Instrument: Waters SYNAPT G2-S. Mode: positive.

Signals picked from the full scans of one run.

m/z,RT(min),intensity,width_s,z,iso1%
176.118,13.25,6.3e2,40,-,-
479.850,13.25,6.1e2,16,-,-
259.915,13.25,5.8e2,20,-,-
465.173,13.25,5.7e2,100,-,-
292.072,13.25,5.4e2,56,-,-
533.220,13.25,4.8e2,28,-,-
495.825,13.25,3.8e2,25,-,-
291.864,13.25,3.6e2,64,-,-
790.639,13.25,3.5e2,52,-,-
137.074,13.25,3.0e2,36,-,-
478.835,13.31,3.2e3,15,-,-
410.847,13.31,3.0e3,15,-,-
128.144,13.31,2.9e3,20,-,-
371.163,13.31,2.7e3,20,-,-
148.088,13.31,2.3e3,25,-,-
189.114,13.31,1.8e3,32,-,-
766.756,13.31,1.8e3,12,-,-
264.844,13.31,1.3e3,15,-,-
112.896,13.31,1.3e3,59,-,-
630.785,13.31,1.2e3,12,-,-
342.861,13.31,1.2e3,23,-,-
339.157,13.31,1.0e3,12,-,-
206.886,13.31,9.3e2,24,-,-
139.087,13.31,8.6e2,28,-,-
468.808,13.31,8.2e2,12,-,-
250.868,13.31,8.0e2,15,-,-
672.770,13.31,8.0e2,12,-,-
808.748,13.31,7.9e2,20,-,-
266.842,13.31,7.9e2,15,-,-
178.123,13.31,7.0e2,15,-,-
108.081,13.31,6.8e2,15,-,-
751.798,13.31,6.3e2,12,-,-
100.112,13.31,6.1e2,15,-,-
548.821,13.31,5.9e2,15,-,-
615.821,13.31,5.7e2,20,-,-
136.088,13.31,5.4e2,68,-,-
470.802,13.31,4.3e2,20,-,-
192.910,13.31,3.4e2,32,-,-
290.846,13.31,3.1e2,17,-,-
213.112,13.37,3.0e3,25,-,-
163.098,13.37,2.1e3,17,-,-
166.086,13.37,1.5e3,28,-,-
216.922,13.37,1.4e3,15,-,-
125.071,13.37,1.0e3,12,-,-
412.847,13.37,6.8e2,28,-,-
134.097,13.37,4.0e2,36,-,-
120.081,13.37,3.7e2,17,-,-
118.066,13.37,3.1e2,187,-,-
241.884,13.51,3.0e3,12,-,-
156.890,13.51,2.4e3,12,-,-
131.930,13.51,1.9e3,12,-,-
133.064,13.51,1.5e3,20,-,-
213.889,13.51,1.4e3,12,-,-
197.917,13.51,1.2e3,12,-,-
185.885,13.51,9.2e2,16,-,-
107.961,13.51,4.1e2,20,-,-
109.961,13.51,3.6e2,31,-,-
160.964,13.58,1.0e3,20,-,-
230.868,13.58,5.4e2,28,-,-
140.970,13.58,3.5e2,32,-,-
154.991,13.58,3.1e2,24,-,-
279.864,13.64,1.3e3,52,-,-
100.933,13.64,5.4e2,55,-,-
155.960,13.64,5.1e2,31,-,-
191.941,13.72,2.2e3,52,-,-
172.977,13.72,2.0e3,41,-,-
201.887,13.72,1.6e3,36,-,-
124.956,13.72,1.4e3,44,-,-
247.892,13.72,1.4e3,52,-,-
111.969,13.72,1.4e3,36,-,-
193.930,13.72,8.0e2,47,-,-
186.956,13.72,5.0e2,31,-,-
414.271,13.72,4.5e2,23,-,-
102.013,13.72,4.3e2,47,-,-
185.891,13.72,3.3e2,23,-,-
210.408,13.72,3.0e2,32,-,-
117.935,13.78,3.5e3,47,-,-
262.857,13.78,2.9e3,36,1,17
114.972,13.78,2.6e3,43,-,-
131.951,13.78,1.9e3,36,-,-
307.860,13.78,1.8e3,47,-,-
303.884,13.78,1.5e3,28,-,-
145.930,13.78,1.4e3,39,-,-
246.861,13.78,1.1e3,39,-,-
392.814,13.78,1.1e3,23,-,-
192.923,13.78,8.4e2,23,-,-
217.859,13.78,7.4e2,36,-,-
219.898,13.78,7.4e2,36,-,-
258.886,13.78,7.1e2,24,-,-
196.410,13.78,5.0e2,28,-,-
173.870,13.78,4.7e2,23,-,-
408.787,13.78,4.0e2,36,-,-
124.977,13.78,3.9e2,43,-,-
261.907,13.78,3.8e2,23,-,-
260.889,13.78,3.6e2,47,-,-
189.936,13.78,3.4e2,36,-,-
425.783,13.78,3.3e2,44,-,-
171.420,13.78,3.2e2,20,-,-
220.927,13.78,2.9e2,47,-,-
408.853,13.78,2.8e2,23,-,-
202.896,13.78,2.8e2,24,-,-
205.914,13.78,1.6e2,39,-,-
142.967,13.83,3.1e3,44,1,9
209.939,13.83,2.0e3,60,1,18
135.993,13.83,1.2e3,36,-,-
101.941,13.83,1.2e3,59,-,-
275.888,13.83,1.2e3,51,-,-
411.756,13.83,9.8e2,28,1,36
218.867,13.83,9.2e2,32,-,-
172.862,13.83,7.3e2,36,-,-
136.463,13.83,7.1e2,31,-,-
149.907,13.83,7.0e2,60,-,-
131.962,13.83,4.3e2,39,-,-
185.927,13.83,3.8e2,12,-,-
156.965,13.83,3.4e2,24,-,-
127.457,13.83,3.4e2,20,-,-
220.935,13.83,2.8e2,28,-,-
232.893,13.83,2.8e2,23,-,-
187.405,13.83,2.5e2,24,-,-
226.394,13.83,2.3e2,31,-,-
232.867,13.83,2.3e2,28,-,-
242.880,13.83,2.0e2,32,-,-
361.819,13.83,1.8e2,36,-,-
236.939,13.91,3.9e3,51,-,-
130.967,13.91,3.0e3,51,-,-
208.944,13.91,2.6e3,59,-,-
276.884,13.91,1.1e3,36,-,-
116.951,13.91,1.0e3,52,-,-
234.863,13.91,8.7e2,36,-,-
188.938,13.91,5.3e2,47,-,-
453.783,13.91,4.9e2,28,-,-
219.928,13.91,4.8e2,36,-,-
348.889,13.91,3.8e2,43,-,-
240.390,13.91,3.8e2,24,-,-
385.836,13.91,3.4e2,20,-,-
183.957,13.91,3.3e2,39,-,-
313.884,13.91,2.8e2,43,-,-
216.930,13.91,2.4e2,24,-,-
165.922,13.91,2.4e2,20,-,-
242.379,13.91,2.2e2,44,-,-
386.832,13.91,2.2e2,43,-,-
193.944,13.91,2.0e2,32,-,-
289.915,13.91,1.6e2,23,-,-
112.956,13.97,3.4e3,55,-,-
322.890,13.97,6.6e2,39,-,-
177.902,13.97,5.0e2,44,-,-
173.930,13.97,3.2e2,39,-,-
233.878,13.97,3.2e2,28,-,-
129.981,13.97,3.1e2,44,-,-
128.972,13.97,3.1e2,51,-,-
231.890,13.97,3.0e2,39,-,-
138.960,13.97,2.7e2,24,-,-
135.946,13.97,2.4e2,39,-,-
159.968,13.97,2.4e2,48,-,-
265.862,13.97,1.9e2,24,-,-
471.792,13.97,1.8e2,28,-,-
173.961,13.97,1.7e2,39,-,-
270.907,14.05,4.8e2,16,-,-
375.851,14.05,4.1e2,36,-,-
238.935,14.05,4.0e2,36,-,-
149.960,14.05,3.6e2,28,-,-
169.907,14.05,3.6e2,55,-,-
290.859,14.05,3.1e2,44,-,-
174.877,14.05,2.8e2,21,-,-
226.964,14.05,2.5e2,28,-,-
168.919,14.05,2.4e2,47,-,-
221.076,14.05,1.3e2,39,-,-
197.910,14.10,1.0e3,39,-,-
192.933,14.10,3.8e2,43,-,-
389.816,14.10,3.6e2,55,-,-
247.883,14.10,3.6e2,15,-,-
234.946,14.10,2.8e2,52,-,-
402.808,14.10,2.7e2,28,-,-
309.179,14.10,2.4e2,28,-,-
113.952,14.10,1.9e2,31,-,-
205.123,14.10,1.5e2,44,-,-
287.915,14.18,5.2e2,39,-,-
210.943,14.18,4.6e2,15,-,-
185.929,14.18,1.9e2,36,-,-
305.927,14.18,1.5e2,44,-,-
235.873,14.18,1.4e2,39,-,-
197.903,14.24,5.9e2,47,-,-
221.163,14.24,1.9e2,39,-,-
367.827,14.30,5.9e2,15,-,-
295.874,14.30,2.3e2,20,-,-
160.099,14.30,1.4e2,34,-,-
114.964,14.37,3.8e2,28,-,-
288.923,14.37,2.8e2,36,-,-
192.917,14.37,2.6e2,31,-,-
144.983,14.43,2.0e2,20,-,-
317.849,14.43,1.8e2,31,-,-
313.880,14.56,2.3e2,31,-,-
